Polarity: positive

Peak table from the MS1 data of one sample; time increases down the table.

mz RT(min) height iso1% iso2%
628.573 17.75 3.0e1 - -
523.504 17.75 2.2e1 - -
607.609 17.76 5.2e1 - -
601.553 17.76 4.6e1 - -
700.662 17.76 3.4e1 - -
598.632 17.76 2.8e1 - -
715.697 17.76 2.0e1 - -
229.149 17.76 1.4e1 - -
672.639 17.77 4.3e1 - -
551.541 17.77 4.2e1 - -
614.571 17.77 4.1e1 - -
524.512 17.77 3.9e1 - -
698.656 17.77 1.9e1 - -
870.780 17.77 1.1e1 - -
568.582 17.77 5.6e1 - -
582.602 17.77 5.6e1 - -
616.585 17.77 4.9e1 - -
688.682 17.77 4.4e1 - -
536.517 17.77 3.7e1 - -
273.177 17.77 3.3e1 - -
557.489 17.77 2.0e1 - -
669.612 17.78 2.9e1 - -
730.721 17.78 2.5e1 - -
625.660 17.78 2.0e1 - -
662.665 17.79 5.7e1 - -
674.665 17.80 4.5e1 - -
651.658 17.80 3.7e1 - -
194.987 17.82 3.3e1 - -
104.512 17.82 2.9e1 - -
125.971 17.83 5.4e1 - -
467.286 17.83 3.9e1 - -
400.823 17.83 3.4e1 - -
240.898 17.83 2.6e1 - -
489.732 17.83 1.8e1 - -
139.475 17.84 1.5e1 - -
114.972 17.85 3.0e1 - -
358.822 17.86 5.3e1 - -
283.923 17.87 2.8e1 - -
475.729 17.87 2.4e1 - -
397.754 17.88 2.2e1 - -
169.985 17.88 5.0e1 - -
280.917 17.88 2.2e1 - -
410.776 17.88 2.1e1 - -
102.095 17.88 1.0e1 - -
163.994 17.89 2.5e1 - -
248.882 17.89 1.0e1 - -
449.811 17.91 1.6e1 - -
158.008 17.91 1.5e1 - -
100.014 17.91 1.4e1 - -
372.833 17.91 9.1e0 - -
270.900 17.92 4.5e1 - -
199.993 17.92 1.8e1 - -
268.901 17.92 1.6e1 - -
304.902 17.93 4.7e1 - -
187.973 17.93 1.6e1 - -
289.887 17.93 1.3e1 - -
112.965 17.94 3.8e1 - -
109.024 17.94 1.8e1 - -
122.967 17.94 9.1e0 - -
136.464 17.94 1.5e1 - -
108.963 17.94 1.0e1 - -
156.978 17.95 2.9e1 - -
276.901 17.95 2.0e1 - -
453.795 17.96 5.8e1 - -
102.097 17.96 1.5e1 - -
172.000 17.97 4.5e1 - -
494.823 17.97 3.1e1 - -
406.806 17.97 2.9e1 - -
146.983 17.97 2.7e1 - -
480.721 17.98 1.7e1 - -
153.956 17.99 1.9e1 - -
199.995 17.99 1.3e1 - -
275.900 17.99 4.8e1 - -
110.524 17.99 3.7e1 - -
597.650 17.99 1.8e1 - -
481.727 17.99 1.2e1 - -
103.961 17.99 9.1e0 - -
185.987 18.00 4.7e1 - -
131.978 18.00 2.3e1 - -
127.464 18.00 1.6e1 - -
409.795 18.01 1.7e1 - -
453.801 18.02 5.5e1 - -
263.872 18.02 3.0e1 - -
238.375 18.03 1.6e1 - -
318.802 18.04 2.9e1 - -
223.998 18.04 1.2e1 - -
375.808 18.04 1.1e1 - -
148.472 18.04 1.1e1 - -
174.969 18.04 9.1e0 - -
420.793 18.05 1.1e1 - -
125.976 18.05 1.1e1 - -
288.908 18.05 2.1e1 - -
365.811 18.05 9.1e0 - -
109.026 18.07 1.5e1 - -
291.872 18.07 1.1e1 - -
149.959 18.08 2.9e1 - -
285.901 18.08 2.6e1 - -
136.464 18.08 1.3e1 - -
125.969 18.08 1.2e1 - -
102.092 18.08 1.0e1 - -
480.727 18.10 2.8e1 - -
276.907 18.10 3.2e1 - -
230.893 18.10 1.6e1 - -
165.453 18.10 1.2e1 - -
451.778 18.10 1.2e1 - -
234.949 18.10 1.1e1 - -
108.967 18.10 1.0e1 - -
260.893 18.12 2.5e1 - -
481.735 18.12 2.1e1 - -
143.967 18.14 3.8e1 - -
241.895 18.14 2.6e1 - -
100.513 18.14 1.7e1 - -
149.959 18.15 1.9e1 - -
117.937 18.15 1.5e1 - -
318.802 18.16 3.0e1 - -
153.958 18.16 1.4e1 - -
299.908 18.16 1.2e1 - -
671.661 18.16 9.1e0 - -
248.870 18.17 2.1e1 - -
201.013 18.19 3.2e1 - -
263.880 18.19 3.2e1 - -
244.874 18.19 2.8e1 - -
112.964 18.19 2.3e1 - -
363.806 18.20 4.3e1 - -
256.897 18.20 2.5e1 - -
131.980 18.20 9.1e0 - -
408.801 18.21 4.1e1 - -
131.934 18.21 9.9e0 - -
110.521 18.21 9.8e0 - -
143.967 18.21 4.6e1 - -
100.511 18.22 1.4e1 - -
480.739 18.22 1.3e1 - -
141.004 18.22 1.1e1 - -
145.963 18.23 2.1e1 - -
481.743 18.24 1.2e1 - -
108.965 18.24 1.1e1 - -
135.950 18.24 9.1e0 - -
185.990 18.25 2.7e1 - -
100.936 18.27 9.4e0 - -
140.961 18.27 2.2e1 - -
118.949 18.27 1.7e1 - -
186.967 18.28 4.5e1 - -
453.793 18.28 1.7e1 - -
138.984 18.28 9.1e0 - -
159.976 18.29 5.7e1 - -
111.022 18.30 1.9e1 - -
137.972 18.31 1.1e1 - -
303.898 18.34 2.3e1 - -
130.975 18.35 5.8e1 - -
107.957 18.35 1.2e1 - -
126.975 18.36 1.4e1 - -
139.968 18.37 5.2e1 - -
115.963 18.38 1.5e1 - -
145.935 18.38 2.7e1 - -
304.893 18.39 1.2e1 - -
182.983 18.40 4.7e1 - -
112.966 18.41 1.5e1 - -
160.991 18.41 1.4e1 - -
234.948 18.41 9.1e0 - -
135.949 18.43 1.4e1 - -
244.878 18.43 1.0e1 - -
155.007 18.44 4.8e1 - -
135.946 18.44 1.6e1 - -
140.964 18.44 1.4e1 - -
149.956 18.44 1.2e1 - -
218.876 18.44 9.1e0 - -
142.966 18.45 5.0e1 - -
263.875 18.45 2.0e1 - -
143.967 18.48 4.3e1 - -
408.804 18.48 2.7e1 - -
114.969 18.48 2.2e1 - -
305.912 18.48 1.4e1 - -
182.984 18.50 3.0e1 - -
111.976 18.50 1.6e1 - -
303.879 18.50 9.5e0 - -
135.952 18.52 2.2e1 - -
163.954 18.52 1.0e1 - -
114.973 18.53 1.7e1 - -
184.987 18.54 1.2e1 - -
101.973 18.54 9.1e0 - -
139.971 18.54 4.0e1 - -
142.966 18.55 4.3e1 - -
263.877 18.55 2.0e1 - -
304.892 18.55 1.0e1 - -
145.939 18.56 2.9e1 - -
107.958 18.57 1.3e1 - -
246.872 18.58 2.9e1 - -
100.938 18.59 1.6e1 - -
241.889 18.59 1.4e1 - -
259.901 18.62 1.1e1 - -
100.942 18.63 1.7e1 - -
163.947 18.63 1.3e1 - -
144.962 18.63 9.1e0 - -
186.961 18.64 2.1e1 - -
453.798 18.64 9.1e0 - -
142.970 18.67 3.4e1 - -
112.960 18.70 1.0e1 - -
258.897 18.73 2.6e1 - -
128.956 18.74 3.3e1 - -
263.874 18.76 1.2e1 - -
142.973 18.76 2.7e1 - -
102.094 18.78 1.4e1 - -
155.008 18.79 2.3e1 - -
117.940 18.80 3.2e1 - -
102.099 18.81 1.6e1 - -
201.019 18.81 1.7e1 - -
100.936 18.82 1.2e1 - -
135.954 18.83 3.3e1 - -
163.944 18.83 1.3e1 - -
258.890 18.86 2.0e1 - -
143.966 18.87 3.8e1 - -
160.991 18.88 1.5e1 - -
158.966 18.90 5.2e1 - -
112.961 18.90 8.9e0 - -
142.971 18.91 3.2e1 - -
100.940 18.91 1.9e1 - -
117.941 18.92 3.0e1 - -
142.964 18.92 3.1e1 - -
130.973 18.92 2.4e1 - -
130.976 18.93 1.8e1 - -
246.875 18.93 1.6e1 - -
241.900 18.93 1.1e1 - -
453.794 18.93 1.0e1 - -
146.943 18.95 2.1e1 - -
114.964 18.95 1.0e1 - -
182.975 18.96 1.4e1 - -
149.963 18.96 1.1e1 - -
262.869 18.96 9.1e0 - -
118.948 18.97 5.3e1 - -
258.896 18.98 2.2e1 - -
128.957 18.98 3.3e1 6 -
107.953 19.01 1.1e1 - -
186.962 19.02 1.7e1 - -
102.096 19.03 1.8e1 - -
160.993 19.05 1.3e1 - -
130.971 19.08 2.4e1 - -
145.965 19.09 2.0e1 - -
185.988 19.09 1.5e1 - -
117.943 19.10 3.4e1 - -
135.954 19.11 3.3e1 - -
163.945 19.11 1.6e1 - -
160.990 19.11 1.2e1 - -
258.889 19.11 1.2e1 - -
142.971 19.12 2.1e1 - -
186.966 19.12 1.8e1 - -
100.935 19.14 1.4e1 - -
453.799 19.14 1.1e1 - -
128.957 19.14 2.4e1 - -
146.945 19.15 1.5e1 - -
145.939 19.16 4.2e1 - -
258.893 19.19 1.3e1 - -
107.952 19.19 1.3e1 - -
146.939 19.20 1.0e1 - -
100.933 19.21 1.3e1 - -
160.995 19.22 1.7e1 - -
163.951 19.22 1.5e1 - -
107.958 19.23 1.4e1 - -
258.897 19.25 1.5e1 - -
155.005 19.26 2.2e1 - -
142.970 19.28 2.3e1 - -
135.948 19.30 3.2e1 - -
186.961 19.30 1.9e1 - -
145.939 19.35 3.4e1 - -
159.976 19.36 1.1e1 - -
107.954 19.36 1.0e1 - -
117.941 19.37 3.5e1 - -
100.935 19.38 1.1e1 - -
135.954 19.40 2.8e1 - -
163.946 19.41 2.0e1 - -
100.940 19.41 9.1e0 - -
117.944 19.42 2.2e1 - -
139.972 19.42 2.3e1 - -
102.095 19.42 1.4e1 - -
128.959 19.43 2.2e1 - -
155.012 19.46 2.5e1 - -
